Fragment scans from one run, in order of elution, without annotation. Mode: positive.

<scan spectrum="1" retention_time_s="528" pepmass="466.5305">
<mz>466.534 242.275 183.028 126.999 155.020 201.043 294.319 174.097 271.318 258.138 80.953 134.987 222.105 223.111</mz>
<int>999 270 229 144 144 138 132 124 122 117 115 113 111 109</int>
</scan>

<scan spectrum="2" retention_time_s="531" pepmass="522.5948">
<mz>522.591 270.305 520.587 519.357 87.961 231.061 136.075 221.179 158.956 226.945 339.286 184.062 125.055 121.091</mz>
<int>999 247 184 161 151 149 140 140 137 135 135 133 126 123</int>
</scan>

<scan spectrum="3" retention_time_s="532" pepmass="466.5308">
<mz>466.528 154.999 188.078 98.965 87.957 160.023 251.121 176.061 339.286 240.268 221.122 423.226 242.272 289.278</mz>
<int>999 189 146 122 120 118 116 112 109 105 103 101 96 81</int>
</scan>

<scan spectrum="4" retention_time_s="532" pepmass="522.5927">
<mz>522.591 270.305 224.017 162.036 344.860 85.085 184.880 259.254 271.321 224.109 455.239 446.333 194.088 324.149</mz>
<int>999 199 147 121 120 110 109 107 107 101 101 99 96 96</int>
</scan>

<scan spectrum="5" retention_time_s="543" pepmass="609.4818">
<mz>327.221 328.224 553.361 104.091 329.228 276.721 317.976 368.241 554.374 327.774 135.017 86.076 215.804 140.051</mz>
<int>999 262 144 39 38 36 35 35 35 34 33 33 32 32</int>
</scan>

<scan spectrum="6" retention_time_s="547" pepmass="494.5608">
<mz>494.563 459.230 363.166 247.004 134.984 170.976 263.189 184.061 229.197 230.973 155.003 283.093 193.108 316.093</mz>
<int>999 203 171 167 140 140 135 131 131 131 129 126 124 124</int>
</scan>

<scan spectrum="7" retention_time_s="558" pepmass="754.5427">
<mz>184.062 571.470 711.391 146.968 695.455 164.975 392.294 185.065 493.267 698.482 323.262 141.149 240.863 162.041</mz>
<int>999 172 144 142 142 125 113 92 91 82 81 80 78 75</int>
</scan>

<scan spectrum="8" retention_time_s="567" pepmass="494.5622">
<mz>494.562 492.547 270.301 154.999 124.921 256.282 315.175 149.120 135.068 298.246 344.314 184.977 134.987 168.024</mz>
<int>999 291 207 174 144 127 127 125 123 123 121 115 113 113</int>
</scan>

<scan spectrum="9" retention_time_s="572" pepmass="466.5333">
<mz>466.530 341.300 154.998 100.093 98.969 173.138 412.204 192.979 107.956 134.986 233.145 89.042 216.962 193.980</mz>
<int>999 256 223 160 149 146 146 142 140 131 127 122 120 118</int>
</scan>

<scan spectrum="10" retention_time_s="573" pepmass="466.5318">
<mz>466.530 183.025 95.067 98.967 341.296 243.084 127.000 173.135 424.021 145.011 152.953 210.072 330.245 349.294</mz>
<int>999 278 254 242 227 169 160 157 150 126 126 119 114 114</int>
</scan>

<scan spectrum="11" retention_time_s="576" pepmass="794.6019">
<mz>184.061 735.531 146.967 794.603 792.588 733.517 734.508 736.527 589.559 737.530 731.508 791.566 185.062 86.077</mz>
<int>999 582 395 383 356 355 229 228 227 149 145 120 111 106</int>
</scan>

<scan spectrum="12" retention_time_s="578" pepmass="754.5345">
<mz>184.062 571.461 752.527 146.966 185.063 711.378 572.458 329.233 695.463 697.475 754.530 194.104 611.528 447.299</mz>
<int>999 158 131 120 117 117 101 99 90 90 88 79 75 72</int>
</scan>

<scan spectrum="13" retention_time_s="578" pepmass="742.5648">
<mz>184.062 601.517 146.967 124.983 602.525 703.471 109.085 369.186 147.920 203.168 280.257 605.540 272.166 151.019</mz>
<int>999 232 146 140 99 98 80 77 74 74 74 72 71 67</int>
</scan>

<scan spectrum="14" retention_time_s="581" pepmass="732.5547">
<mz>184.062 339.282 185.067 340.294 442.311 111.098 384.175 202.031 186.067 123.115 138.116 224.824 445.146 146.964</mz>
<int>999 179 103 92 90 79 79 76 75 70 69 68 67 66</int>
</scan>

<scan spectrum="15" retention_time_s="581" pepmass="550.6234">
<mz>550.626 377.389 98.971 376.388 355.270 184.883 177.097 254.107 396.412 199.083 319.215 508.537 265.210 153.064</mz>
<int>999 295 234 189 150 142 140 137 121 117 113 111 109 107</int>
</scan>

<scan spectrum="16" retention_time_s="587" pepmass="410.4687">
<mz>410.468 95.072 357.700 134.985 338.972 254.139 326.208 241.052 184.882 213.928 163.134 165.215 292.078 213.083</mz>
<int>999 133 127 114 114 110 110 107 103 103 99 99 99 97</int>
</scan>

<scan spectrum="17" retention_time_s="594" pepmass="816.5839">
<mz>184.062 185.068 816.582 757.510 813.533 484.223 157.106 87.023 208.987 95.081 117.075 177.100 569.351 676.845</mz>
<int>999 267 251 188 185 183 174 162 150 145 145 145 145 145</int>
</scan>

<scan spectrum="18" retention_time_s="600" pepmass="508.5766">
<mz>508.576 176.066 85.082 170.184 432.896 242.269 128.946 134.000 267.250 271.311 90.959 183.033 256.287 390.973</mz>
<int>999 55 49 44 43 42 41 41 41 41 40 40 40 40</int>
</scan>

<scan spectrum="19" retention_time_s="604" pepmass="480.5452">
<mz>480.544 337.104 256.252 239.228 147.882 309.050 311.287 228.227 184.969 244.835 341.296 365.137 344.938 162.039</mz>
<int>999 120 92 89 85 82 79 78 74 74 72 71 70 67</int>
</scan>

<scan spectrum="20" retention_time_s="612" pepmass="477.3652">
<mz>256.255 228.228 184.874 144.122 326.336 376.780 89.040 102.074 293.128 132.971 119.854 337.191 162.064 130.107</mz>
<int>999 568 282 276 273 217 214 211 211 202 199 199 189 186</int>
</scan>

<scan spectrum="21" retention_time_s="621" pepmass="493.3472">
<mz>242.275 328.251 127.094 327.243 493.345 253.075 168.077 257.005 357.090 162.979 253.039 271.051 272.048 307.089</mz>
<int>999 999 780 609 562 509 470 470 437 423 417 410 404 397</int>
</scan>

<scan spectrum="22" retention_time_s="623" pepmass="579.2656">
<mz>164.907 142.921 101.072 101.054 180.096 87.023 295.272 137.038 216.903 544.043 126.922 576.488 292.716 460.411</mz>
<int>999 238 163 154 154 149 147 142 142 140 137 137 135 135</int>
</scan>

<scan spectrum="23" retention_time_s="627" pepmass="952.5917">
<mz>884.606 885.601 886.613 906.584 907.579 846.607 890.970 233.157 520.512 270.153 887.612 952.589 463.325 309.847</mz>
<int>999 409 202 142 124 111 111 107 105 98 94 91 89 81</int>
</scan>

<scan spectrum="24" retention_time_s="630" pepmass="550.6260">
<mz>550.623 497.276 363.166 142.926 364.167 498.279 251.039 419.226 307.105 308.109 475.293 115.066 476.295 534.551</mz>
<int>999 772 725 213 207 168 150 143 125 111 111 102 102 99</int>
</scan>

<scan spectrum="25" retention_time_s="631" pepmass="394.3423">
<mz>394.343 134.081 106.047 135.085 334.169 214.105 322.254 159.099 226.943 247.171 259.853 335.136 323.291 111.096</mz>
<int>999 342 252 180 157 147 147 132 122 120 120 120 118 111</int>
</scan>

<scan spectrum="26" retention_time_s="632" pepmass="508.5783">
<mz>508.579 270.304 284.284 229.186 261.175 464.522 282.262 434.706 506.383 95.070 287.196 160.938 216.913 462.821</mz>
<int>999 116 93 77 75 75 67 65 65 62 62 61 60 59</int>
</scan>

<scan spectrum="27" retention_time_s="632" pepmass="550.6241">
<mz>550.626 497.276 363.163 142.924 364.173 419.234 307.103 441.220 197.074 176.051 121.085 160.937 226.284 135.015</mz>
<int>999 459 362 276 262 236 173 151 149 133 129 129 127 125</int>
</scan>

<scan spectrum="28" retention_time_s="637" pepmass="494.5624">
<mz>494.565 270.308 263.280 452.473 162.987 256.286 348.893 138.891 242.827 362.339 120.971 219.123 222.832 379.049</mz>
<int>999 102 92 86 80 79 79 68 65 61 60 60 60 60</int>
</scan>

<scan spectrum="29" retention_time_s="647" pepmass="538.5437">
<mz>282.272 281.290 283.274 536.610 299.298 218.988 492.549 284.285 471.354 142.146 383.342 396.983 82.928 252.870</mz>
<int>999 204 172 148 117 87 76 73 54 53 53 53 52 51</int>
</scan>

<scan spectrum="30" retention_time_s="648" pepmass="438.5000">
<mz>438.498 176.051 158.954 212.998 240.144 198.993 205.034 134.005 104.990 147.000 256.117 137.016 213.974 257.985</mz>
<int>999 149 138 111 105 98 92 91 87 87 87 81 80 80</int>
</scan>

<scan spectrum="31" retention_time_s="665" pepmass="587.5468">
<mz>587.545 132.971 216.909 264.853 162.989 569.437 137.079 206.880 291.151 310.996 585.578 158.946 327.314 383.178</mz>
<int>999 224 186 150 139 124 115 113 113 113 111 109 106 104</int>
</scan>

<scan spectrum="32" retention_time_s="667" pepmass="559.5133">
<mz>559.515 229.035 217.068 128.942 233.018 187.035 346.776 132.969 149.061 240.842 284.316 295.150 389.861 556.559</mz>
<int>999 122 109 104 101 100 95 92 92 89 89 89 87 87</int>
</scan>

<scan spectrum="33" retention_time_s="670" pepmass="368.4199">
<mz>368.421 267.142 104.032 158.015 351.187 99.060 225.123 284.282 91.036 150.997 80.928 176.055 233.018 182.152</mz>
<int>999 134 124 107 107 98 91 88 86 85 80 80 78 75</int>
</scan>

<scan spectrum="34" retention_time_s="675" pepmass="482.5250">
<mz>480.510 480.549 482.532 210.135 464.518 95.066 254.276 187.100 139.090 231.237 256.262 253.094 176.072 282.305</mz>
<int>999 421 235 226 186 171 162 155 151 148 148 142 140 140</int>
</scan>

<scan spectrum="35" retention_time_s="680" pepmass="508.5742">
<mz>508.578 264.260 236.225 256.252 149.051 196.192 256.285 265.262 273.930 459.102 190.018 203.003 177.059 252.261</mz>
<int>999 283 214 210 182 175 170 166 166 166 163 161 159 154</int>
</scan>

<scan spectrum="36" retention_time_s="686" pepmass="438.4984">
<mz>438.499 176.055 379.191 247.079 103.991 151.991 184.879 86.082 396.415 119.987 106.049 175.784 179.135 133.072</mz>
<int>999 104 49 41 38 37 37 35 34 34 33 33 33 33</int>
</scan>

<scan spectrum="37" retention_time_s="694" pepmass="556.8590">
<mz>226.945 352.902 161.999 134.987 535.570 137.116 376.858 511.428 281.834 305.931 362.979 495.270 553.596 554.489</mz>
<int>999 609 601 500 492 484 484 484 476 468 460 453 453 453</int>
</scan>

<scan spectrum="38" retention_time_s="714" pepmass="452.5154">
<mz>452.513 247.014 183.031 226.934 242.276 371.260 190.993 435.295 221.101 176.051 272.144 224.842 308.167 404.444</mz>
<int>999 146 138 134 134 129 127 125 123 121 119 113 111 108</int>
</scan>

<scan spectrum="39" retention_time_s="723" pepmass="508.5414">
<mz>508.540 176.054 284.285 216.916 465.758 348.699 156.972 177.065 209.110 162.044 327.407 100.059 269.102 120.973</mz>
<int>999 122 102 98 87 84 73 73 69 66 65 63 63 62</int>
</scan>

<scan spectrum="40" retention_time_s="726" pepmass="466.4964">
<mz>466.495 176.052 139.137 351.217 185.881 464.494 215.206 228.217 214.210 243.239 146.996 102.080 186.177 279.074</mz>
<int>999 193 158 147 141 139 133 131 129 129 124 122 122 122</int>
</scan>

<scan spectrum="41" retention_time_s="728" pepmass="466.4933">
<mz>466.495 180.978 321.325 119.987 242.239 271.252 152.975 90.960 272.134 217.109 97.083 228.223 320.919 184.866</mz>
<int>999 111 103 97 97 94 91 90 90 89 85 83 83 82</int>
</scan>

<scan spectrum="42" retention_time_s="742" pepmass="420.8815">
<mz>216.913 158.950 226.944 80.932 419.272 107.949 331.221 209.183 90.961 134.994 161.003 162.967 378.197 87.963</mz>
<int>999 805 646 416 398 330 330 307 294 294 294 285 285 267</int>
</scan>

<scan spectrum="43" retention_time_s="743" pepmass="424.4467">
<mz>424.446 134.972 90.957 88.052 184.975 144.954 162.987 216.910 335.347 180.976 86.043 85.045 256.260 195.965</mz>
<int>999 165 150 127 125 121 121 121 121 119 117 115 105 103</int>
</scan>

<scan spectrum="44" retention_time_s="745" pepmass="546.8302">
<mz>216.912 134.989 218.910 146.095 508.538 161.028 158.956 176.055 254.040 319.044 288.998 337.141 238.942 134.000</mz>
<int>999 487 487 393 318 313 298 298 283 283 273 273 268 263</int>
</scan>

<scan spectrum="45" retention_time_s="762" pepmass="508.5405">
<mz>508.540 256.254 284.286 242.278 506.571 88.061 162.036 134.987 103.990 87.025 82.923 282.301 135.107 234.981</mz>
<int>999 187 139 53 50 44 44 42 41 40 39 37 37 37</int>
</scan>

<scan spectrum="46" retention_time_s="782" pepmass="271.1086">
<mz>148.075 230.133 149.056 92.031 186.128 117.032 254.101 212.088 187.092 231.114 149.078 191.072 215.072 130.046</mz>
<int>999 420 224 179 170 165 147 145 140 140 136 131 127 122</int>
</scan>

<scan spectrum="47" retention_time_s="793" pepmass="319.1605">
<mz>319.160 213.105 215.087 107.046 262.105 238.111 263.100 236.090 94.045 242.102 175.087 219.079 239.087 160.089</mz>
<int>999 642 269 251 207 201 195 156 146 142 134 132 132 130</int>
</scan>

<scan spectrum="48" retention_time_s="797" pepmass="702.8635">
<mz>184.063 226.942 158.950 430.903 267.279 337.274 339.283 497.298 125.992 337.089 109.087 237.215 80.871 107.069</mz>
<int>999 590 290 250 237 209 181 174 157 155 137 137 131 131</int>
</scan>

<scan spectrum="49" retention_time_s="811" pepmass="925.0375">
<mz>922.009 923.015 862.821 230.855 185.117 470.158 922.143 750.103 104.038 429.202</mz>
<int>999 304 26 25 24 23 23 22 21 21</int>
</scan>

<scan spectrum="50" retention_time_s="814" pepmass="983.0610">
<mz>922.004 923.013 379.199 288.903 639.764 885.471 613.890 921.488 247.133 107.950 789.139 427.219 795.821 842.516</mz>
<int>999 361 151 149 133 126 122 120 117 115 110 108 108 106</int>
</scan>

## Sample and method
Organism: Homo sapiens
MS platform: maXis
Study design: Cross-sectional and some longitudinal sputum samples from adult patients were profiled by untargeted LC-MS/MS to relate sputum metabolome to disease severity and microbiome. Samples were extracted with ethyl acetate/methanol and with ethanol.
Run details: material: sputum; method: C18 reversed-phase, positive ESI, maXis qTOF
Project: Cross Sectional CF Sputum Samples
